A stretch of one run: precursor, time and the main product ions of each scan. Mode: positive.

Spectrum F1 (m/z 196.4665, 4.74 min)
m/z 97.9928; 123 | 110.0072; 120 | 112.9870; 228 | 113.9410; 130 | 116.0003; 130 | 121.0331; 118 | 134.9416; 205 | 138.9522; 338 | 139.9518; 133 | 140.9613; 184 | 148.9347; 118 | 156.9633; 1000 | 159.0041; 164 | 162.9403; 133 | 170.9632; 148 | 171.9430; 169 | 173.9426; 169 | 174.9736; 545 | 175.9729; 148 | 176.9822; 248 | 178.0083; 151 | 191.0672; 120.

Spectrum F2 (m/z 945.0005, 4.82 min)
m/z 185.1658; 674 | 199.1789; 477 | 200.1829; 686 | 266.1443; 488 | 296.2462; 535 | 529.1036; 488 | 618.3704; 488 | 707.1740; 767 | 738.1113; 627 | 743.2460; 639 | 772.7231; 384 | 773.2930; 581 | 785.4217; 709 | 795.2913; 418 | 809.4637; 663 | 810.6816; 407 | 818.9189; 663 | 836.9169; 418 | 852.9586; 442 | 854.1098; 570 | 871.1838; 1000 | 945.0001; 465.

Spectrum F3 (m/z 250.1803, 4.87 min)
m/z 118.9316; 228 | 124.0136; 195 | 124.9751; 199 | 128.9849; 199 | 134.9471; 182 | 143.9996; 189 | 150.0443; 234 | 158.9324; 244 | 162.9304; 205 | 167.9166; 195 | 168.9369; 195 | 173.9347; 257 | 182.9211; 274 | 191.9493; 290 | 193.9611; 186 | 200.9513; 375 | 201.9467; 231 | 206.9521; 225 | 214.9325; 195 | 222.9420; 192 | 230.9317; 189 | 234.9408; 1000.

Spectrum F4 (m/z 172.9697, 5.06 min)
m/z 90.9508; 264 | 90.9800; 335 | 97.9948; 308 | 98.9585; 216 | 108.0393; 317 | 111.9991; 282 | 115.9669; 432 | 116.9315; 414 | 122.0226; 229 | 124.0646; 225 | 124.9729; 286 | 132.0053; 1000 | 133.9824; 533 | 134.0654; 286 | 134.9420; 423 | 138.9506; 427 | 142.9826; 639 | 148.9784; 256 | 150.0133; 225 | 152.9558; 480 | 154.9472; 225 | 156.9635; 678.

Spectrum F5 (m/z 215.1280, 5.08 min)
m/z 100.9943; 421 | 107.9296; 711 | 115.0078; 455 | 116.9303; 579 | 134.9456; 827 | 136.9404; 521 | 137.9811; 488 | 138.9365; 554 | 146.9546; 504 | 152.9274; 471 | 155.9290; 620 | 156.9692; 512 | 158.9288; 455 | 164.9460; 504 | 164.9639; 562 | 170.9658; 479 | 173.9295; 554 | 187.1250; 504 | 192.9424; 471 | 193.9441; 1000 | 194.9102; 430 | 200.9552; 827.

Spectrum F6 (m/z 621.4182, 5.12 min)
m/z 120.0781; 275 | 129.1070; 193 | 135.0026; 180 | 373.9590; 223 | 403.0331; 206 | 441.8290; 236 | 449.1253; 305 | 452.8233; 185 | 456.8258; 227 | 479.7315; 232 | 484.7925; 227 | 493.9853; 271 | 494.8128; 232 | 501.8947; 249 | 516.7657; 185 | 522.8141; 185 | 529.2501; 266 | 542.8104; 185 | 558.0289; 197 | 562.7806; 193 | 576.8042; 185 | 621.4225; 1000.

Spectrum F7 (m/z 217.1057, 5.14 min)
m/z 88.9519; 516 | 124.0269; 548 | 128.9883; 373 | 138.9717; 421 | 139.9730; 452 | 149.0951; 437 | 151.9789; 524 | 161.0939; 405 | 161.9640; 540 | 162.9203; 373 | 164.9230; 492 | 174.9283; 532 | 174.9771; 484 | 175.9405; 675 | 177.9791; 492 | 178.9202; 587 | 193.9362; 460 | 198.9093; 635 | 199.9953; 1000 | 200.9241; 413 | 200.9439; 587 | 201.0003; 389.

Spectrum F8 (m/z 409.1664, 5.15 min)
m/z 118.9728; 366 | 195.9062; 384 | 256.8890; 384 | 276.9081; 419 | 292.8442; 430 | 303.8752; 384 | 308.9020; 401 | 312.8964; 378 | 316.8628; 424 | 321.2124; 407 | 327.8864; 378 | 334.8593; 343 | 343.9477; 360 | 349.8897; 401 | 350.8820; 518 | 366.8730; 401 | 370.8904; 599 | 386.8808; 390 | 388.8877; 424 | 393.8999; 384 | 407.2151; 372 | 409.1627; 1000.

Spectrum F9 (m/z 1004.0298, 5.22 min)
m/z 133.0052; 231 | 152.0745; 331 | 284.1535; 414 | 674.3641; 231 | 738.6575; 320 | 792.1514; 290 | 792.6220; 243 | 794.8087; 337 | 798.4318; 379 | 807.6754; 278 | 826.7514; 260 | 833.7073; 331 | 838.6047; 272 | 840.6635; 219 | 878.6895; 266 | 878.8134; 284 | 891.6508; 260 | 914.1658; 290 | 927.2216; 278 | 944.0038; 1000 | 949.3627; 243 | 953.1315; 266.

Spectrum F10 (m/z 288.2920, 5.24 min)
m/z 106.0853; 1000 | 134.9448; 292 | 140.9920; 450 | 148.9250; 351 | 149.1218; 333 | 160.9196; 304 | 184.1247; 310 | 190.8994; 316 | 198.9149; 287 | 203.9085; 304 | 204.8759; 339 | 206.9321; 444 | 212.9237; 456 | 216.9390; 298 | 219.0986; 287 | 230.9347; 316 | 238.9574; 438 | 244.9101; 292 | 248.9412; 339 | 263.9087; 491 | 264.9138; 503 | 264.9475; 298.

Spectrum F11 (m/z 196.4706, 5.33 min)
m/z 113.9379; 156 | 120.9324; 187 | 130.0699; 196 | 134.9418; 237 | 138.9508; 741 | 143.1436; 199 | 151.1287; 187 | 151.9690; 196 | 152.9548; 203 | 156.9636; 1000 | 157.9618; 168 | 166.9638; 196 | 168.9291; 153 | 170.9632; 150 | 172.0187; 199 | 174.9734; 962 | 176.9761; 171 | 178.0072; 165 | 179.0826; 156 | 180.9438; 171 | 193.9833; 193 | 194.9185; 143.

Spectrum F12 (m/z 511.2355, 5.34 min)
m/z 116.9884; 246 | 209.0820; 181 | 240.9922; 172 | 263.1204; 159 | 276.1986; 162 | 312.8497; 197 | 317.1306; 197 | 322.8767; 175 | 348.8890; 155 | 356.8106; 223 | 363.4047; 184 | 370.8558; 191 | 377.1641; 149 | 388.8945; 146 | 391.3287; 159 | 425.8330; 178 | 441.9545; 162 | 444.8041; 162 | 446.1819; 168 | 447.8271; 233 | 486.2441; 194 | 511.2363; 1000.

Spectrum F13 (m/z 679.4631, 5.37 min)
m/z 217.1733; 146 | 319.1363; 185 | 331.1940; 175 | 359.8622; 156 | 393.1418; 204 | 400.2092; 172 | 437.1956; 293 | 438.1970; 277 | 498.8096; 140 | 520.8137; 150 | 527.3517; 191 | 538.7931; 191 | 538.9086; 169 | 542.7687; 182 | 560.7664; 140 | 562.7806; 156 | 574.7794; 140 | 580.7495; 137 | 597.7982; 153 | 601.0287; 169 | 621.8098; 134 | 679.4662; 1000.

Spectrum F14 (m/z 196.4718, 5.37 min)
m/z 101.9506; 100 | 110.0072; 162 | 116.9303; 139 | 134.9425; 95 | 137.9694; 74 | 138.9525; 211 | 140.0648; 137 | 140.9306; 95 | 140.9471; 118 | 143.9471; 160 | 152.9515; 88 | 153.9505; 148 | 156.9627; 366 | 157.0277; 211 | 157.9612; 123 | 162.9274; 148 | 170.9684; 93 | 174.9751; 1000 | 175.9696; 153 | 176.0541; 120 | 177.1278; 93 | 180.9545; 141.

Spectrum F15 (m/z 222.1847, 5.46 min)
m/z 97.9948; 283 | 112.9955; 349 | 116.9332; 578 | 122.9479; 603 | 128.0328; 361 | 133.9272; 349 | 134.9433; 693 | 138.9661; 392 | 140.9563; 1000 | 148.9323; 295 | 150.9721; 289 | 152.9522; 301 | 155.9248; 404 | 156.9728; 271 | 158.9702; 747 | 159.9768; 392 | 160.9120; 349 | 170.9644; 331 | 172.9597; 301 | 176.9855; 428 | 194.9897; 385 | 207.0352; 307.

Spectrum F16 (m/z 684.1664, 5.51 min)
m/z 115.0846; 224 | 279.1668; 208 | 437.1913; 518 | 452.8403; 239 | 454.8245; 247 | 467.9438; 274 | 499.9749; 208 | 507.8332; 228 | 522.1590; 220 | 533.7741; 235 | 539.1512; 235 | 565.1597; 208 | 566.7677; 212 | 586.7889; 216 | 594.1669; 494 | 595.1719; 208 | 627.1554; 208 | 650.7288; 212 | 656.1691; 1000 | 657.1792; 293 | 657.7741; 224 | 658.1981; 247.

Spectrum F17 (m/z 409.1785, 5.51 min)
m/z 223.0282; 260 | 237.9033; 250 | 248.8941; 270 | 254.9272; 368 | 261.8790; 412 | 280.8652; 319 | 280.9153; 343 | 302.8041; 260 | 316.8436; 314 | 324.8609; 255 | 326.8728; 319 | 332.8648; 270 | 339.4081; 338 | 341.1740; 255 | 341.2328; 265 | 350.8825; 1000 | 352.8753; 515 | 354.8697; 250 | 361.8849; 309 | 370.8857; 431 | 384.9143; 373 | 409.1792; 260.

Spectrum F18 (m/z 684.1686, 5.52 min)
m/z 437.1919; 221 | 438.1964; 442 | 498.1685; 166 | 519.1630; 199 | 521.1401; 251 | 522.1498; 307 | 536.2876; 181 | 544.7549; 193 | 547.8390; 175 | 550.1846; 178 | 580.1645; 175 | 582.7319; 169 | 594.1694; 638 | 595.1816; 279 | 595.2150; 184 | 626.1611; 196 | 627.1559; 172 | 638.1620; 288 | 656.1672; 1000 | 656.2437; 169 | 657.1872; 362 | 658.1682; 270.

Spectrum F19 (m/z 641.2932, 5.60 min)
m/z 161.0964; 164 | 187.1181; 176 | 233.0748; 345 | 275.0455; 173 | 300.1143; 491 | 301.1165; 170 | 367.1533; 1000 | 434.1865; 729 | 434.2647; 170 | 434.6920; 568 | 435.1975; 179 | 435.2482; 202 | 437.1982; 339 | 444.9048; 190 | 456.8386; 185 | 458.0389; 164 | 506.4394; 179 | 528.6367; 223 | 544.3231; 247 | 573.0820; 164 | 583.1932; 164 | 594.4454; 205.

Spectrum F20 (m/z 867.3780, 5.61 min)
m/z 453.1723; 1000 | 454.1746; 241 | 455.1733; 140 | 456.1763; 41.

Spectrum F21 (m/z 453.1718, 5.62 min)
m/z 119.0844; 417 | 216.9241; 453 | 217.0355; 388 | 220.9348; 388 | 224.9464; 417 | 274.8441; 403 | 284.8853; 511 | 317.1767; 388 | 324.2407; 425 | 334.8637; 381 | 341.2365; 446 | 352.8720; 381 | 355.8376; 453 | 370.8897; 388 | 378.8666; 410 | 383.3853; 403 | 386.1218; 503 | 387.3429; 403 | 395.9169; 453 | 406.8417; 403 | 410.8457; 511 | 453.1701; 1000.

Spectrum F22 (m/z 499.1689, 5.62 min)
m/z 98.9753; 134 | 124.9900; 157 | 127.0057; 168 | 134.0838; 136 | 143.0038; 367 | 161.1023; 134 | 185.0161; 250 | 191.0361; 210 | 234.0816; 138 | 251.0623; 275 | 259.0665; 373 | 269.0744; 155 | 277.0794; 352 | 296.0954; 136 | 368.8770; 153 | 373.8436; 138 | 382.4117; 149 | 437.1995; 1000 | 438.1989; 369 | 439.2289; 164 | 453.1534; 302 | 454.1646; 197.

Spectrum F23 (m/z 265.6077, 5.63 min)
m/z 98.9746; 663 | 107.0850; 558 | 114.0345; 254 | 135.0813; 904 | 139.0421; 317 | 140.0483; 262 | 147.0420; 300 | 152.9545; 283 | 155.0026; 258 | 156.0434; 296 | 160.0483; 300 | 169.0518; 1000 | 178.0579; 258 | 179.0454; 288 | 187.9139; 321 | 194.9296; 304 | 203.0240; 479 | 207.1039; 258 | 214.0756; 296 | 218.9337; 500 | 221.1902; 308 | 253.9241; 371.

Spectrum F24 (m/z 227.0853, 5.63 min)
m/z 97.9711; 474 | 97.9908; 710 | 98.9645; 535 | 110.9778; 570 | 114.9886; 526 | 115.9552; 491 | 117.9331; 526 | 120.9192; 500 | 124.0424; 553 | 139.8882; 482 | 156.9404; 482 | 158.9664; 474 | 158.9966; 482 | 161.1292; 562 | 162.0096; 482 | 163.9431; 579 | 165.9880; 491 | 181.0562; 570 | 184.9493; 535 | 185.1063; 491 | 200.9507; 1000 | 215.0580; 474.

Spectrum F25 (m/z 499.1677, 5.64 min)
m/z 125.0071; 169 | 185.0114; 235 | 203.0285; 194 | 215.0365; 182 | 222.0544; 157 | 227.0617; 165 | 232.9624; 165 | 233.0467; 271 | 251.0606; 196 | 259.0739; 223 | 261.0809; 172 | 271.0662; 177 | 277.0901; 283 | 278.9108; 172 | 293.9043; 169 | 360.8343; 169 | 371.3657; 155 | 418.3383; 179 | 437.1970; 1000 | 438.1964; 395 | 458.3158; 155 | 471.1718; 182.

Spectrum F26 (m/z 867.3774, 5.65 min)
m/z 149.0975; 192 | 181.0750; 210 | 229.1176; 228 | 276.1490; 167 | 326.1751; 167 | 339.0892; 163 | 343.2062; 217 | 361.2453; 188 | 363.1126; 167 | 437.2023; 181 | 453.1701; 1000 | 453.3105; 210 | 454.1775; 268 | 455.1641; 482 | 457.1321; 177 | 528.3256; 207 | 591.2907; 239 | 632.3703; 170 | 700.2104; 159 | 737.0573; 207 | 745.6353; 163 | 759.8647; 199.

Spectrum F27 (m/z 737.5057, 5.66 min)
m/z 259.0717; 365 | 311.1833; 338 | 321.1696; 304 | 332.9457; 439 | 398.9124; 324 | 422.2593; 270 | 422.3616; 365 | 425.9891; 331 | 437.2015; 615 | 468.3314; 338 | 510.7571; 331 | 570.8450; 270 | 571.7155; 284 | 592.1088; 432 | 594.2853; 338 | 622.3508; 344 | 627.7245; 324 | 640.7709; 270 | 674.3434; 378 | 716.4022; 277 | 722.1721; 466 | 737.5082; 1000.

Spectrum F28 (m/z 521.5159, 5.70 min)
m/z 305.8838; 348 | 307.1939; 335 | 337.8772; 329 | 350.8322; 374 | 374.0783; 380 | 395.4854; 424 | 397.9867; 354 | 404.8130; 468 | 425.3321; 494 | 432.8516; 329 | 443.4955; 456 | 445.2827; 374 | 451.5005; 848 | 463.1687; 342 | 480.1544; 411 | 480.5049; 468 | 485.1388; 405 | 490.0211; 367 | 498.4941; 1000 | 499.4944; 361 | 503.7869; 449 | 507.5283; 411.

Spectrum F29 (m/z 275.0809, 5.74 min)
m/z 100.9903; 479 | 107.0849; 500 | 135.0795; 726 | 144.9589; 444 | 162.9380; 444 | 169.0500; 444 | 170.9267; 472 | 180.9507; 479 | 186.9031; 458 | 186.9234; 437 | 204.9259; 514 | 208.9324; 542 | 209.9058; 549 | 219.9478; 451 | 221.9239; 472 | 222.9212; 465 | 227.9532; 514 | 232.9358; 1000 | 235.8999; 479 | 241.7528; 465 | 244.9225; 416 | 255.0703; 556.

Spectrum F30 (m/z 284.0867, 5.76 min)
m/z 137.1337; 496 | 151.0504; 479 | 156.8931; 487 | 170.9580; 479 | 173.1063; 538 | 176.8948; 521 | 178.9948; 471 | 183.0649; 479 | 194.9190; 487 | 217.0736; 655 | 226.9297; 580 | 240.9142; 479 | 241.9168; 655 | 243.9126; 790 | 244.9218; 824 | 247.9123; 529 | 260.9175; 756 | 262.9294; 529 | 268.8818; 479 | 269.9196; 1000 | 270.9319; 655 | 272.8878; 479.

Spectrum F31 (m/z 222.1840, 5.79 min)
m/z 122.9543; 404 | 125.9882; 418 | 134.9415; 922 | 140.9617; 702 | 141.9376; 418 | 147.9454; 489 | 152.9520; 773 | 158.9708; 1000 | 160.9854; 397 | 168.9679; 454 | 171.9587; 440 | 172.9649; 418 | 175.1416; 468 | 176.9822; 631 | 182.9344; 525 | 188.9822; 482 | 190.9214; 447 | 191.9430; 482 | 194.9874; 780 | 195.9424; 404 | 199.9605; 426 | 200.0083; 461.

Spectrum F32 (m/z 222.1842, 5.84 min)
m/z 101.9469; 268 | 116.9281; 278 | 121.0243; 325 | 122.9499; 299 | 123.0911; 309 | 134.9443; 1000 | 140.9588; 500 | 148.0737; 289 | 152.9310; 361 | 152.9509; 479 | 155.0141; 268 | 155.9745; 299 | 158.9723; 531 | 162.9431; 273 | 171.1219; 299 | 181.9860; 278 | 191.9402; 325 | 195.9953; 299 | 198.9592; 397 | 199.9971; 479 | 200.9482; 361 | 212.9211; 309.

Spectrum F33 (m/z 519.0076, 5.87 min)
m/z 296.2564; 349 | 365.2090; 335 | 391.8841; 557 | 424.4829; 570 | 426.3177; 349 | 430.4741; 342 | 430.9284; 403 | 433.4771; 389 | 434.8456; 396 | 436.3450; 483 | 437.1935; 342 | 441.3522; 362 | 450.5182; 342 | 451.5157; 1000 | 451.7863; 342 | 469.1069; 383 | 480.4903; 725 | 498.5119; 638 | 502.8225; 530 | 507.3624; 342 | 507.4860; 376 | 507.5328; 497.

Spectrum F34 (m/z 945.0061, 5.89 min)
m/z 199.1845; 967 | 235.0174; 884 | 259.0717; 917 | 280.0387; 567 | 322.2762; 700 | 357.1754; 517 | 437.2025; 600 | 496.3236; 867 | 522.1135; 1000 | 657.8608; 867 | 755.1595; 817 | 764.8047; 951 | 769.5508; 600 | 810.6589; 517 | 826.6198; 834 | 827.7360; 884 | 828.3315; 500 | 831.6398; 617 | 845.6622; 534 | 849.1093; 650 | 908.5122; 483 | 941.4565; 617.

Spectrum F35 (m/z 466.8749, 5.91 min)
m/z 215.0697; 888 | 292.8919; 708 | 293.8736; 680 | 301.8836; 680 | 329.8842; 861 | 352.8630; 833 | 365.2622; 763 | 370.3309; 806 | 371.8869; 653 | 380.0452; 1000 | 381.8242; 958 | 384.3289; 694 | 385.4612; 694 | 388.8918; 945 | 389.8891; 820 | 391.1410; 680 | 406.9073; 778 | 407.3958; 667 | 417.1221; 750 | 433.2616; 861 | 441.2477; 667 | 446.8480; 667.

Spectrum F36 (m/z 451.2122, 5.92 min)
m/z 191.1855; 93 | 238.1704; 95 | 252.2682; 98 | 272.9305; 96 | 303.1298; 107 | 310.8710; 104 | 310.9172; 100 | 315.9515; 125 | 317.1236; 98 | 317.1555; 107 | 341.2382; 102 | 350.3850; 98 | 359.2509; 104 | 366.8730; 105 | 370.8761; 187 | 371.8376; 102 | 377.3225; 105 | 380.8837; 98 | 394.8089; 118 | 394.8761; 100 | 449.2737; 107 | 451.2121; 1000.

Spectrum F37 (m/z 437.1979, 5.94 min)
m/z 122.9874; 302 | 131.0181; 312 | 169.0533; 323 | 228.0644; 370 | 303.1215; 448 | 304.1226; 281 | 309.1784; 344 | 322.2048; 292 | 332.2198; 286 | 334.9096; 354 | 340.3621; 318 | 344.8895; 286 | 348.8630; 286 | 358.3725; 349 | 360.4061; 333 | 360.8753; 333 | 380.8681; 276 | 386.8965; 370 | 397.8517; 286 | 400.3247; 344 | 417.3498; 333 | 437.1994; 1000.

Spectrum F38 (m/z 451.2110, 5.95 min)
m/z 194.9324; 361 | 226.9208; 374 | 251.1883; 463 | 253.1540; 503 | 254.9908; 401 | 270.9188; 435 | 276.8969; 361 | 292.9668; 354 | 321.8762; 564 | 323.8716; 415 | 334.8586; 415 | 349.1381; 422 | 352.8668; 354 | 360.2587; 374 | 379.0216; 428 | 380.3673; 408 | 384.8547; 422 | 387.2724; 388 | 388.3580; 517 | 419.8173; 361 | 448.2653; 374 | 451.2147; 1000.

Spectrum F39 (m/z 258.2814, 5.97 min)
m/z 129.0640; 173 | 133.9824; 244 | 135.0835; 196 | 137.0871; 156 | 154.9447; 159 | 158.9263; 153 | 159.9365; 173 | 192.9618; 179 | 195.9090; 179 | 197.9169; 188 | 198.9151; 179 | 199.1255; 182 | 200.9245; 347 | 203.9227; 196 | 216.9288; 290 | 218.9375; 429 | 234.9405; 432 | 236.9509; 716 | 252.9603; 179 | 254.9582; 256 | 255.9610; 179 | 256.3027; 1000.

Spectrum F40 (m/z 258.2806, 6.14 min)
m/z 115.9745; 262 | 158.9275; 219 | 177.8994; 201 | 181.0161; 222 | 191.9430; 197 | 198.9188; 1000 | 199.9289; 194 | 199.9387; 262 | 200.9250; 384 | 201.7713; 222 | 212.9206; 215 | 212.9559; 211 | 213.9387; 244 | 216.9279; 362 | 217.9259; 269 | 231.9429; 244 | 232.8592; 201 | 234.9427; 280 | 235.9422; 226 | 236.9427; 441 | 252.9552; 194 | 254.9623; 211.

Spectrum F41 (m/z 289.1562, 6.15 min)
m/z 104.1132; 368 | 112.9920; 638 | 120.9368; 356 | 124.9996; 517 | 126.0029; 351 | 136.9308; 1000 | 154.9417; 575 | 161.1014; 362 | 175.0099; 385 | 178.9315; 374 | 183.8979; 368 | 184.0781; 644 | 185.9141; 494 | 192.9646; 586 | 208.9352; 402 | 210.9687; 489 | 214.1076; 362 | 233.9233; 678 | 240.1094; 419 | 240.9366; 351 | 241.8766; 385 | 243.1380; 414.

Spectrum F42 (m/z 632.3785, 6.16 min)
m/z 127.0798; 249 | 177.1172; 179 | 210.1192; 280 | 253.1509; 226 | 334.8877; 167 | 354.2813; 202 | 437.1935; 198 | 450.8013; 241 | 486.2968; 249 | 498.2764; 191 | 502.8225; 187 | 510.8111; 171 | 512.2515; 175 | 517.2906; 206 | 519.8558; 234 | 535.7669; 202 | 548.7617; 195 | 558.7605; 183 | 561.2519; 288 | 596.1400; 272 | 609.0423; 198 | 632.3696; 1000.

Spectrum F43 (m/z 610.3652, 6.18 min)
m/z 133.0878; 458 | 165.0841; 277 | 221.1182; 289 | 283.2350; 325 | 299.1822; 307 | 347.2590; 361 | 484.8013; 325 | 492.8006; 271 | 514.2714; 265 | 518.6087; 404 | 523.8020; 452 | 526.5294; 361 | 530.8033; 440 | 532.7974; 325 | 544.8293; 554 | 548.7617; 380 | 576.7803; 277 | 586.2973; 283 | 587.2953; 331 | 594.7802; 319 | 607.8693; 349 | 610.3614; 1000.

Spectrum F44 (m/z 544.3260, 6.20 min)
m/z 144.0785; 83 | 188.1087; 167 | 313.1983; 86 | 395.4815; 98 | 396.0086; 108 | 406.9420; 85 | 424.4952; 85 | 426.2232; 120 | 442.4944; 162 | 453.5182; 111 | 480.4946; 161 | 480.9834; 85 | 486.2647; 96 | 489.9991; 120 | 492.7652; 102 | 494.2065; 91 | 498.4960; 229 | 499.0028; 85 | 533.8155; 99 | 541.8139; 95 | 542.3282; 89 | 544.3258; 1000.

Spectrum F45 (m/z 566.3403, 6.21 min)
m/z 166.0880; 291 | 191.1112; 285 | 210.1135; 331 | 232.1309; 355 | 292.1668; 302 | 393.0038; 378 | 394.6784; 419 | 424.8315; 320 | 426.8768; 343 | 435.5140; 407 | 453.2935; 302 | 453.3359; 326 | 460.8416; 291 | 462.7747; 424 | 468.8052; 355 | 489.4486; 320 | 495.8094; 337 | 500.8074; 395 | 504.1667; 291 | 508.3401; 343 | 508.7849; 314 | 566.3434; 1000.

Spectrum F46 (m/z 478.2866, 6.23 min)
m/z 124.0801; 48 | 133.0924; 49 | 166.1880; 63 | 191.1800; 50 | 289.9497; 62 | 368.8120; 52 | 369.8676; 47 | 370.8711; 54 | 371.8529; 49 | 376.8686; 66 | 386.0944; 55 | 386.3565; 51 | 386.8260; 46 | 390.8564; 52 | 392.9722; 46 | 403.7485; 54 | 406.1595; 66 | 421.2294; 48 | 454.8966; 51 | 475.7806; 47 | 476.2897; 55 | 478.2853; 1000.

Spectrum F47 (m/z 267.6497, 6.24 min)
m/z 104.1061; 603 | 105.1115; 386 | 112.9926; 977 | 118.9209; 351 | 121.0243; 404 | 131.0044; 544 | 134.9402; 368 | 156.8906; 409 | 158.0319; 380 | 162.9473; 438 | 166.0649; 363 | 180.9575; 924 | 181.0321; 363 | 184.0754; 1000 | 202.9262; 380 | 210.9680; 819 | 213.9329; 368 | 216.9804; 398 | 230.9412; 462 | 232.9412; 485 | 242.0437; 392 | 258.0508; 404.

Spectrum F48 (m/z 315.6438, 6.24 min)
m/z 112.9955; 515 | 139.0280; 564 | 158.0386; 664 | 162.9376; 683 | 180.9539; 1000 | 184.0769; 970 | 214.9245; 525 | 225.1106; 555 | 226.0163; 525 | 237.9965; 535 | 243.0263; 644 | 248.9506; 535 | 250.9263; 555 | 252.8881; 544 | 254.9209; 544 | 254.9971; 535 | 258.9188; 584 | 264.9313; 664 | 278.8975; 535 | 290.9129; 525 | 296.9179; 634 | 313.2042; 644.

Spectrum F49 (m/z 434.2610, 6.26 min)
m/z 208.1707; 80 | 312.9130; 107 | 321.2124; 87 | 325.0224; 80 | 341.2401; 81 | 344.8821; 92 | 351.1230; 78 | 357.0137; 87 | 363.0216; 89 | 368.8846; 99 | 371.9911; 92 | 372.8706; 80 | 381.3654; 108 | 382.6530; 86 | 387.1471; 99 | 402.8812; 99 | 410.2569; 87 | 414.0346; 96 | 414.2857; 81 | 423.1800; 83 | 431.7964; 84 | 434.2605; 1000.

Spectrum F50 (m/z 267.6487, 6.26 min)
m/z 98.9839; 1000 | 103.0749; 481 | 112.9910; 711 | 130.0290; 570 | 134.0539; 422 | 136.9324; 452 | 141.9531; 541 | 149.0392; 452 | 154.0344; 444 | 158.0394; 459 | 162.9371; 444 | 177.1702; 400 | 184.0744; 889 | 213.0518; 563 | 214.1192; 393 | 222.0129; 444 | 226.1479; 548 | 230.9286; 467 | 231.9278; 489 | 240.0257; 400 | 258.0412; 504 | 258.9179; 422.

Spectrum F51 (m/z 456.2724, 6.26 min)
m/z 183.0487; 152 | 241.9725; 204 | 314.8876; 173 | 340.8579; 198 | 352.3548; 158 | 354.8827; 180 | 360.9012; 158 | 363.2285; 164 | 372.1408; 223 | 389.1625; 142 | 389.3627; 146 | 397.0027; 177 | 418.8473; 146 | 422.3575; 164 | 422.8157; 149 | 428.8569; 173 | 434.8954; 204 | 435.8255; 164 | 453.0097; 192 | 453.7767; 211 | 454.3195; 183 | 456.2710; 1000.

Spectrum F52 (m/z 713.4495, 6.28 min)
m/z 140.1473; 114 | 184.0761; 71 | 234.1639; 100 | 248.1568; 109 | 395.8258; 91 | 446.8464; 100 | 475.1871; 84 | 514.7905; 66 | 526.7943; 87 | 558.1820; 75 | 561.1293; 84 | 567.1562; 91 | 582.8424; 98 | 586.7311; 69 | 597.5403; 123 | 626.8073; 80 | 647.0027; 91 | 653.4630; 73 | 667.7342; 66 | 694.7075; 85 | 696.7022; 110 | 713.4521; 1000.

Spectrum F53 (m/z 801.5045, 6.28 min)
m/z 157.0252; 354 | 166.1085; 444 | 184.0690; 340 | 184.0923; 403 | 284.2105; 347 | 321.8690; 278 | 371.2008; 403 | 389.0408; 285 | 503.0457; 326 | 528.8610; 444 | 601.8584; 396 | 630.2001; 271 | 650.7795; 278 | 666.7831; 312 | 669.7413; 451 | 704.7310; 340 | 709.8969; 299 | 711.6850; 333 | 718.0811; 326 | 720.6913; 264 | 798.6329; 285 | 801.4992; 1000.

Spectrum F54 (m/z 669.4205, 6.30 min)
m/z 133.9824; 149 | 305.1811; 108 | 330.3832; 184 | 358.0071; 140 | 367.2809; 114 | 371.1740; 108 | 373.9667; 155 | 376.2834; 135 | 390.3097; 114 | 393.1734; 117 | 422.9262; 120 | 429.8136; 114 | 444.9804; 111 | 504.8551; 111 | 536.7624; 126 | 540.8647; 140 | 553.8693; 152 | 583.1740; 123 | 599.1224; 117 | 611.1660; 170 | 659.1121; 111 | 669.4280; 1000.

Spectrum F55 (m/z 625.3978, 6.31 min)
m/z 153.8245; 131 | 343.9070; 129 | 396.8520; 95 | 397.1931; 93 | 410.8578; 124 | 416.8742; 118 | 422.8484; 100 | 438.3303; 106 | 479.0038; 95 | 487.1134; 91 | 496.8159; 93 | 507.2324; 84 | 519.8422; 88 | 545.0894; 115 | 551.8103; 163 | 560.8229; 93 | 579.1055; 93 | 584.7659; 91 | 587.0831; 127 | 622.0280; 106 | 623.0403; 97 | 625.3951; 1000.

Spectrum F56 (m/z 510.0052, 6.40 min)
m/z 311.8824; 326 | 336.1162; 396 | 336.1892; 326 | 353.8769; 347 | 370.8885; 535 | 372.9514; 326 | 376.9129; 333 | 388.7778; 326 | 388.8886; 1000 | 390.9037; 458 | 391.8998; 389 | 408.3484; 556 | 419.0632; 354 | 430.8747; 451 | 445.0476; 556 | 449.7934; 396 | 461.2775; 368 | 464.8235; 493 | 469.3354; 368 | 471.2387; 417 | 486.8543; 417 | 492.3235; 347.

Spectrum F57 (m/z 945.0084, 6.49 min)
m/z 344.1876; 921 | 409.0767; 492 | 484.2099; 809 | 587.7680; 254 | 602.5812; 619 | 709.6742; 698 | 744.2338; 476 | 746.8477; 603 | 797.1670; 524 | 799.6807; 746 | 800.6828; 714 | 814.7098; 651 | 833.3798; 984 | 834.0693; 222 | 860.2396; 413 | 870.6317; 492 | 871.9653; 873 | 876.7202; 460 | 882.0377; 302 | 896.3995; 302 | 909.5023; 1000 | 945.0108; 778.

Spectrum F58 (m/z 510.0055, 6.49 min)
m/z 104.1068; 388 | 185.0765; 442 | 350.8658; 388 | 367.2912; 860 | 376.0209; 582 | 404.8610; 426 | 406.8979; 721 | 422.3657; 465 | 424.3271; 504 | 433.1995; 504 | 435.0946; 442 | 442.8712; 434 | 447.5113; 450 | 448.8469; 419 | 455.3510; 481 | 461.2177; 434 | 463.8157; 395 | 485.2572; 457 | 488.2297; 434 | 507.2817; 450 | 507.8153; 504 | 508.3793; 1000.

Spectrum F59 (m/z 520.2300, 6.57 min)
m/z 91.0420; 549 | 130.9953; 584 | 169.0869; 628 | 184.0788; 1000 | 192.9507; 469 | 287.9571; 496 | 298.0197; 451 | 305.0768; 513 | 321.2659; 602 | 332.3432; 566 | 363.1998; 496 | 365.1473; 460 | 366.8691; 558 | 380.0297; 478 | 395.0818; 522 | 413.8755; 531 | 436.7941; 496 | 441.7788; 460 | 454.8033; 549 | 502.7690; 549 | 517.3516; 620 | 518.3640; 558.

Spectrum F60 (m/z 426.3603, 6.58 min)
m/z 95.0812; 384 | 96.0891; 438 | 97.1004; 404 | 107.0858; 384 | 135.1174; 397 | 139.0562; 418 | 145.1051; 431 | 213.1070; 459 | 226.0013; 452 | 227.1367; 479 | 269.1811; 719 | 270.9155; 473 | 281.8901; 431 | 288.8967; 527 | 293.8600; 390 | 306.9219; 404 | 337.8699; 425 | 346.8697; 418 | 352.8705; 459 | 354.8652; 397 | 367.2911; 699 | 426.3593; 1000.

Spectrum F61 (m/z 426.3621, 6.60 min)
m/z 109.1039; 93 | 119.0901; 98 | 121.0156; 93 | 121.1001; 122 | 125.0998; 98 | 135.1127; 104 | 139.1102; 150 | 144.1015; 164 | 145.1048; 146 | 167.1448; 93 | 184.0761; 114 | 265.2521; 211 | 266.2626; 113 | 297.2057; 108 | 299.8883; 92 | 319.2500; 119 | 321.2053; 99 | 331.3498; 95 | 341.2401; 165 | 364.8820; 107 | 367.2873; 187 | 426.3607; 1000.

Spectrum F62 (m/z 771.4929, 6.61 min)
m/z 131.0750; 138 | 179.0533; 149 | 184.0763; 1000 | 185.0305; 108 | 341.3063; 133 | 546.9263; 103 | 549.2793; 110 | 591.7747; 103 | 607.6777; 126 | 618.7961; 152 | 623.7617; 92 | 626.7326; 124 | 628.5599; 94 | 637.7065; 92 | 657.2791; 103 | 658.7596; 108 | 673.7286; 113 | 678.2769; 94 | 691.0352; 113 | 709.5204; 154 | 730.9968; 106 | 771.4958; 455.

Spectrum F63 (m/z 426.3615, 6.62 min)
m/z 97.1063; 223 | 107.0854; 297 | 115.0761; 209 | 137.1325; 406 | 144.1042; 429 | 177.1702; 260 | 227.1350; 247 | 244.8945; 240 | 270.1757; 220 | 297.2056; 341 | 311.2430; 294 | 313.8925; 220 | 314.8806; 209 | 320.8808; 216 | 332.2260; 223 | 355.8676; 260 | 358.4365; 216 | 371.3504; 247 | 374.0129; 213 | 385.2814; 230 | 417.3172; 230 | 426.3624; 1000.

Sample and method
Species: Homo sapiens
Acquired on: maXis
Preparation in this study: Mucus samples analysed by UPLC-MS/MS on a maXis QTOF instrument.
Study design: Mucus samples from cystic fibrosis patients (paired lung and sinus), non-CF sinusitis patients and healthy controls were profiled by LC-MS/MS. The design allows comparing sample site (lung vs sinus) within patients.
Material: sinus mucus
Title: CF sinusitis samples
